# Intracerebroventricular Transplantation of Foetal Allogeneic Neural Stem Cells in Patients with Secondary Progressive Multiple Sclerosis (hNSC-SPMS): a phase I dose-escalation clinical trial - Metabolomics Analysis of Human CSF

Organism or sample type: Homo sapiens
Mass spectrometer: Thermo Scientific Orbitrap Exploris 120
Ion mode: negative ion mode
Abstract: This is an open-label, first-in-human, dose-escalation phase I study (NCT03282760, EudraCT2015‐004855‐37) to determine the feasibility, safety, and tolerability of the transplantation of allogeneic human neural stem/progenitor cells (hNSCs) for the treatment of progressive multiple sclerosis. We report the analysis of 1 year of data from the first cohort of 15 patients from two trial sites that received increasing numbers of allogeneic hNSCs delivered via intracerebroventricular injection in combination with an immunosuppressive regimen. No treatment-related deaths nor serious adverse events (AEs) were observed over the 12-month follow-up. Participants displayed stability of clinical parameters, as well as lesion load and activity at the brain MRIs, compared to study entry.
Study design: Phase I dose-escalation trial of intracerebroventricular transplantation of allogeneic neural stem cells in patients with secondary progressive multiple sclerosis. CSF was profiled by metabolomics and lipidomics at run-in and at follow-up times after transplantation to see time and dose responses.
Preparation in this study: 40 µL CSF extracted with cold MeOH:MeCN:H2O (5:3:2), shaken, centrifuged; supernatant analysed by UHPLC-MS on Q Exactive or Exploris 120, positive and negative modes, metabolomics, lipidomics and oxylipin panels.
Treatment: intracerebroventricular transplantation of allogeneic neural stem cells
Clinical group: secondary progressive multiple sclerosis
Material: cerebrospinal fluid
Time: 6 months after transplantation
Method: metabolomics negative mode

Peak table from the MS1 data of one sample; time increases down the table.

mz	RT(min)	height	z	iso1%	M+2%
662.0559	2.42	7.4e5	1	39	-
540.0940	2.42	6.3e5	-	-	-
531.0465	2.42	6.0e5	-	-	-
525.0763	2.42	5.1e5	-	-	-
305.9635	2.42	3.7e5	-	-	-
467.0539	2.42	3.7e5	-	-	-
661.0246	2.42	3.1e5	-	-	-
589.3365	2.42	1.7e5	-	-	-
655.0681	2.43	2.5e5	-	-	-
321.0628	2.43	2.0e5	-	-	-
745.1182	2.43	6.8e5	1	67	40
136.8632	2.43	5.2e5	-	-	-
243.0533	2.43	2.7e5	-	-	-
785.0533	2.43	2.6e5	-	-	-
583.0286	2.43	2.5e5	-	-	-
787.0521	2.43	1.5e5	-	-	-
250.1448	2.44	1.3e6	-	-	-
92.0216	2.44	1.1e6	-	-	-
74.9907	2.44	1.0e6	-	-	-
317.0723	2.44	6.6e5	-	-	-
505.0515	2.44	6.0e5	1	45	-
159.9393	2.44	4.6e5	-	-	-
125.9003	2.44	3.5e5	-	-	-
782.0956	2.44	2.6e5	-	-	-
726.1781	2.44	2.6e5	-	-	-
781.0951	2.44	2.6e5	-	-	-
161.0455	2.44	2.1e5	-	-	-
117.9322	2.44	1.7e5	-	-	-
469.2926	2.44	1.5e5	-	-	-
774.2044	2.44	1.2e5	-	-	-
551.3628	2.44	1.2e5	-	-	-
300.0256	2.44	4.4e5	-	-	-
93.0013	2.44	4.2e5	-	-	-
617.4821	2.44	1.9e5	-	-	-
379.0074	2.44	1.6e5	-	-	-
408.2688	2.44	1.5e5	-	-	-
819.1372	2.44	1.3e5	-	-	-
160.9372	2.44	1.3e5	-	-	-
136.8632	2.45	5.1e5	-	-	-
93.0188	2.45	4.6e5	-	-	-
359.0840	2.45	2.0e5	-	-	-
657.0297	2.45	1.3e6	-	-	-
573.0908	2.45	1.0e6	1	36	64
510.0642	2.45	9.5e5	-	-	-
421.3091	2.45	6.2e5	-	-	-
80.9168	2.45	6.1e5	-	-	-
92.0254	2.45	4.4e5	-	-	-
241.0390	2.45	4.3e5	-	-	-
423.3059	2.45	2.9e5	-	-	-
120.0316	2.45	2.8e5	-	-	-
783.0926	2.45	2.2e5	1	70	-
611.3290	2.45	1.8e5	-	-	-
534.3542	2.45	1.7e5	-	-	-
390.0943	2.45	1.7e5	-	-	-
201.9574	2.45	1.4e5	-	-	-
673.0975	2.45	1.4e5	-	-	-
353.2001	2.45	1.1e5	-	-	-
135.0425	2.45	1.1e5	-	-	-
884.1119	2.45	1.0e5	-	-	-
731.0666	2.46	1.3e6	1	75	40
523.0621	2.46	1.2e6	1	48	29
228.9661	2.46	8.0e5	-	-	-
302.0050	2.46	7.4e5	-	-	-
509.1008	2.46	7.3e5	-	-	-
559.0388	2.46	7.0e5	1	47	-
523.1164	2.46	6.2e5	-	-	-
445.0846	2.46	5.4e5	-	-	-
503.0654	2.46	4.4e5	-	-	-
859.0903	2.46	4.1e5	1	58	42
857.0927	2.46	3.6e5	1	80	-
303.0027	2.46	3.4e5	-	-	-
431.3378	2.46	3.2e5	-	-	-
275.0543	2.46	2.7e5	-	-	-
586.0573	2.46	2.5e5	-	-	-
377.0388	2.46	2.3e5	-	-	-
953.1217	2.46	2.0e5	-	-	-
583.0837	2.46	1.2e5	-	-	-
882.0830	2.46	1.1e5	-	-	-
594.3759	2.46	1.1e5	-	-	-
407.2569	2.46	1.2e6	1	26	32
159.9425	2.46	1.2e5	-	-	-
466.3105	2.46	1.2e5	-	-	-
224.8035	2.46	1.1e5	-	-	-
127.8973	2.46	9.6e4	-	-	-
529.4658	2.47	1.3e6	1	32	-
607.4434	2.47	3.7e5	-	-	-
597.0810	2.47	3.4e5	1	55	-
281.1735	2.47	2.4e5	-	-	-
945.1834	2.47	1.3e5	1	80	-
179.0563	2.47	1.2e5	-	-	-
881.0826	2.47	1.0e5	-	-	-
299.2592	2.47	5.2e5	1	23	-
932.1305	2.47	1.5e5	-	-	-
119.9329	2.47	1.2e5	-	-	-
888.6243	2.47	1.2e5	-	-	-
261.9846	2.47	7.6e4	-	-	-
397.2543	2.47	7.1e4	-	-	-
377.2991	2.48	1.5e5	-	-	-
92.0217	2.48	1.5e5	-	-	-
351.0521	2.48	1.1e5	-	-	-
